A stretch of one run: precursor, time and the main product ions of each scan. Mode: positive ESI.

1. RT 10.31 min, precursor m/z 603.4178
603.417;999  601.515;56  563.369;54  389.243;48  333.189;40  433.263;39  505.328;38  447.290;34  117.088;31  133.085;29  564.373;29  491.309;29  375.229;26  175.131;24  111.116;21  177.110;20  600.069;19  467.307;18  601.459;18  457.301;18  89.054;18  389.206;18

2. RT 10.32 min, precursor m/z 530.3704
530.372;999  457.319;227  352.350;108  398.356;98  385.299;82  365.098;81  458.321;52  505.327;47  120.964;37  447.277;31  457.272;30

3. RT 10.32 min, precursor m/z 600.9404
117.089;999  563.371;999  175.129;828  447.283;814  115.075;707  333.184;700  431.272;686  177.110;633  505.327;551  402.254;522  389.218;512  496.312;508  233.172;469  344.216;437  169.191;423  255.153;420  89.060;412  235.175;395  375.219;388  99.079;377  371.227;370  549.350;370

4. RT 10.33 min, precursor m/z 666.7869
117.090;999  447.285;986  563.367;842  175.130;829  505.328;827  389.247;800  621.406;764  438.280;623  391.228;596  468.287;552  449.263;497  115.074;493  157.120;476  623.385;465  133.084;458  186.121;455  565.341;436  87.042;434  371.234;380  233.170;373  381.233;371  380.244;365

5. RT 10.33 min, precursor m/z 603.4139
603.417;999  333.186;79  563.362;61  601.516;42  389.245;42  505.328;39  447.291;37  117.086;36  399.263;28  433.271;24  429.276;23  389.215;22  133.081;20  443.293;19  289.158;18  177.109;18  371.239;16  460.289;15  175.132;15  564.371;15  89.058;15  600.741;15

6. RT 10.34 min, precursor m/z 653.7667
653.762;999  505.324;79  447.284;66  389.243;62  117.088;56  621.409;50  405.237;46  563.362;45  446.280;45  233.168;40  157.120;39  417.258;39  359.218;37  475.304;36  637.401;35  463.281;34  388.237;33  175.130;31  115.074;31  467.300;30  313.196;29  579.355;28

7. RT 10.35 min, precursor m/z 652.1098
117.089;999  447.285;927  405.237;723  563.370;690  505.326;687  133.084;651  463.279;602  157.120;580  389.244;542  621.406;533  175.131;507  579.363;500  388.234;487  438.279;484  99.079;448  87.043;430  233.169;429  475.301;427  467.295;419  637.398;419  649.423;416  496.324;406

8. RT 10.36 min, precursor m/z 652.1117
117.089;999  389.243;939  447.287;910  621.408;891  175.130;697  563.366;677  505.325;674  405.239;665  521.314;586  637.404;563  463.281;557  347.199;500  186.122;484  313.192;478  89.060;475  504.314;469  133.085;433  446.278;429  99.078;406  409.259;401  388.238;371  475.302;355

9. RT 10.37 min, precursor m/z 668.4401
668.439;999  447.285;79  621.406;75  505.327;73  389.241;67  117.089;64  468.292;58  497.315;57  563.361;52  410.252;49  175.129;46  313.190;46  371.234;44  496.322;43  177.108;41  526.331;41  438.278;40  449.272;39  565.341;39  665.430;39  409.264;39  381.234;37

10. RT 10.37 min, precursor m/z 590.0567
590.056;999  587.535;134  588.541;62  447.283;61  389.243;56  505.325;48  467.303;37  331.199;36  496.320;35  563.363;34  175.128;33  506.327;29  380.236;27  115.074;24  117.088;22  429.275;22  545.341;20  564.368;20  448.288;19  467.800;18  438.274;18  409.262;17

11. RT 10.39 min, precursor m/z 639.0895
639.087;999  447.281;80  419.253;75  563.364;66  621.413;63  505.326;57  477.292;49  117.089;46  175.134;45  395.242;43  380.239;43  389.242;40  424.259;40  172.106;36  313.194;36  361.214;35  636.920;34  409.261;33  438.281;31  511.320;31  371.237;29  453.288;29

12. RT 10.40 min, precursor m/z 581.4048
581.402;999  579.376;309  563.366;119  389.245;86  175.130;66  117.092;64  447.285;64  505.320;56  380.244;50  507.361;45  579.304;45  427.292;44  313.192;43  438.776;37  467.302;37  438.279;36  89.058;35  345.182;31  268.293;28  496.317;28  428.297;27

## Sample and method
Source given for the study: food metagenome
Mass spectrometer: maXis
Preparation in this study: Foods extracted in ethanol; C18 reversed-phase UHPLC on a Bruker maXis Impact, positive polarity LC-MS/MS.
Material: food
Extract: ethanol
Method: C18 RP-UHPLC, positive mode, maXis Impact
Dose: 1x dilution
Data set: FOOD Project - Plate 1
